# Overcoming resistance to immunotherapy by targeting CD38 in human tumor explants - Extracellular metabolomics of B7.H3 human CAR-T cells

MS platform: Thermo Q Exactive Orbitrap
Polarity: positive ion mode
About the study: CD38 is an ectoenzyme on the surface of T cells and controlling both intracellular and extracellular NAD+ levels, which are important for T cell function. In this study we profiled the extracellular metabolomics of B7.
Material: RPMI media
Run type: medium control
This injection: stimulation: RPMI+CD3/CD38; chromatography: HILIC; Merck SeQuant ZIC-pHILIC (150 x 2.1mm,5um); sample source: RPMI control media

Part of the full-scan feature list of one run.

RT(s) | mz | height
224 | 131.034 | 2.1e6
224 | 118.123 | 1.6e6
224 | 273.059 | 8.0e5
224 | 247.144 | 6.2e5
224 | 214.088 | 5.8e5
224 | 193.097 | 5.0e5
225 | 111.055 | 3.2e6
225 | 346.145 | 2.4e6
225 | 195.081 | 1.1e6
225 | 286.071 | 1.0e6
225 | 140.107 | 8.1e5
225 | 235.069 | 6.7e5
225 | 106.065 | 6.2e5
225 | 285.087 | 6.1e5
225 | 152.064 | 5.7e5
225 | 111.092 | 4.6e5
226 | 99.055 | 1.9e6
226 | 115.039 | 4.0e5
226 | 248.139 | 3.6e5
227 | 73.076 | 2.9e6
227 | 137.082 | 2.5e6
227 | 98.071 | 2.5e6
227 | 101.071 | 2.3e6
227 | 170.091 | 2.3e6
227 | 151.098 | 1.5e6
227 | 154.098 | 1.4e6
227 | 97.076 | 1.1e6
227 | 193.109 | 1.0e6
227 | 155.093 | 9.9e5
227 | 149.082 | 9.7e5
227 | 163.098 | 9.0e5
227 | 181.109 | 7.2e5
227 | 148.087 | 6.4e5
227 | 169.109 | 5.9e5
227 | 170.106 | 5.3e5
227 | 170.058 | 4.7e5
227 | 164.093 | 4.5e5
227 | 258.097 | 3.6e5
228 | 131.034 | 3.6e6
228 | 230.139 | 5.1e5
228 | 113.023 | 5.1e5
230 | 151.062 | 3.0e6
230 | 168.066 | 2.9e6
230 | 209.102 | 1.5e6
230 | 307.097 | 1.5e6
230 | 144.102 | 1.2e6
230 | 162.055 | 1.1e6
230 | 128.954 | 1.0e6
230 | 75.055 | 8.2e5
230 | 144.928 | 4.7e5
230 | 322.103 | 4.7e5
230 | 170.107 | 3.9e5
230 | 235.008 | 3.8e5
230 | 226.129 | 3.7e5
231 | 124.039 | 1.9e6
231 | 434.137 | 5.4e5
232 | 249.124 | 1.7e6
232 | 216.087 | 1.7e6
232 | 170.140 | 6.3e5
232 | 385.133 | 5.7e5
232 | 231.084 | 5.1e5
233 | 188.128 | 6.6e5
234 | 85.076 | 1.9e6
234 | 343.064 | 1.4e6
234 | 196.064 | 1.1e6
234 | 149.024 | 1.1e6
234 | 220.082 | 5.2e5
234 | 197.056 | 4.7e5
234 | 279.159 | 4.6e5
234 | 151.116 | 4.4e5
235 | 127.050 | 2.9e6
235 | 74.060 | 1.7e6
235 | 244.129 | 1.6e6
235 | 112.112 | 5.9e5
235 | 155.045 | 5.8e5
235 | 151.080 | 4.9e5
237 | 272.077 | 5.7e5
237 | 240.087 | 3.7e5
238 | 381.155 | 1.5e6
238 | 210.087 | 6.5e5
238 | 186.113 | 4.9e5
238 | 365.096 | 4.8e5
239 | 213.087 | 3.5e6
239 | 85.076 | 2.2e6
239 | 231.098 | 1.8e6
239 | 116.071 | 1.2e6
239 | 214.091 | 1.1e6
239 | 174.076 | 1.0e6
239 | 335.089 | 8.2e5
239 | 214.155 | 8.2e5
239 | 197.065 | 7.0e5
240 | 197.129 | 1.7e6
240 | 296.124 | 1.4e6
240 | 335.085 | 1.0e6
240 | 310.113 | 8.4e5
240 | 357.088 | 8.3e5
240 | 217.082 | 7.8e5
240 | 335.133 | 4.1e5
240 | 255.098 | 4.0e5
241 | 226.119 | 1.2e6
241 | 490.176 | 9.1e5
241 | 175.083 | 8.9e5
241 | 291.116 | 4.8e5
241 | 190.071 | 3.6e5
241 | 103.050 | 3.5e5
242 | 343.114 | 2.7e6
242 | 215.066 | 1.8e6
242 | 403.130 | 9.9e5
243 | 243.061 | 7.5e5
243 | 482.216 | 6.1e5
243 | 287.124 | 5.4e5
243 | 382.158 | 3.7e5
245 | 158.081 | 1.2e6
245 | 229.082 | 9.4e5
245 | 114.055 | 8.2e5
245 | 128.107 | 6.0e5
246 | 230.066 | 2.0e6
246 | 128.071 | 1.3e6
246 | 254.064 | 1.1e6
246 | 335.127 | 1.1e6
246 | 196.060 | 9.6e5
246 | 154.050 | 9.6e5
246 | 404.122 | 6.4e5
246 | 151.087 | 5.7e5
246 | 212.056 | 4.9e5
246 | 155.107 | 4.9e5
246 | 283.064 | 4.1e5
246 | 153.058 | 3.7e5
247 | 190.108 | 2.5e6
247 | 227.103 | 1.3e6
247 | 149.071 | 1.0e6
247 | 140.107 | 8.6e5
247 | 335.123 | 8.6e5
247 | 301.041 | 7.4e5
247 | 206.083 | 7.3e5
247 | 180.094 | 5.8e5
247 | 260.077 | 4.8e5
247 | 269.100 | 4.7e5
247 | 171.149 | 4.2e5
247 | 355.051 | 3.9e5
248 | 180.078 | 9.1e5
249 | 103.087 | 3.3e6
250 | 319.114 | 4.4e5
250 | 444.142 | 3.7e5
252 | 126.066 | 3.0e6
252 | 162.076 | 2.2e6
252 | 481.212 | 2.2e6
252 | 120.066 | 1.9e6
252 | 182.091 | 1.4e6
252 | 194.081 | 8.9e5
252 | 271.113 | 6.0e5
252 | 181.084 | 5.7e5
252 | 484.212 | 4.3e5
253 | 114.091 | 2.7e6
253 | 284.060 | 1.6e6
253 | 445.126 | 9.0e5
253 | 217.104 | 7.4e5
253 | 410.138 | 7.4e5
253 | 224.013 | 7.2e5
253 | 301.074 | 4.5e5
253 | 258.074 | 4.4e5
253 | 257.063 | 4.0e5
253 | 224.093 | 3.6e5
254 | 368.136 | 1.2e6
254 | 180.080 | 8.0e5
254 | 147.088 | 7.3e5
254 | 140.071 | 5.5e5
254 | 169.070 | 5.1e5
255 | 302.071 | 1.9e6
255 | 258.109 | 1.7e6
255 | 228.087 | 1.4e6
255 | 386.146 | 1.3e6
255 | 532.197 | 1.3e6
255 | 465.133 | 5.5e5
255 | 307.026 | 4.9e5
255 | 84.044 | 4.1e5
255 | 472.110 | 4.0e5
256 | 73.076 | 1.9e6
256 | 148.061 | 7.8e5
256 | 253.131 | 4.7e5
257 | 137.082 | 3.3e6
257 | 110.071 | 2.5e6
257 | 98.071 | 2.4e6
257 | 122.071 | 2.3e6
257 | 154.098 | 2.3e6
257 | 151.098 | 2.1e6
257 | 156.077 | 2.0e6
257 | 179.093 | 2.0e6
257 | 136.087 | 1.7e6
257 | 167.093 | 1.7e6
257 | 152.082 | 1.6e6
257 | 117.066 | 1.4e6
257 | 101.071 | 1.4e6
257 | 170.093 | 1.3e6
257 | 193.109 | 1.3e6
257 | 128.082 | 1.3e6
257 | 163.098 | 1.2e6
257 | 127.087 | 1.2e6
257 | 149.082 | 1.0e6
257 | 181.109 | 9.7e5
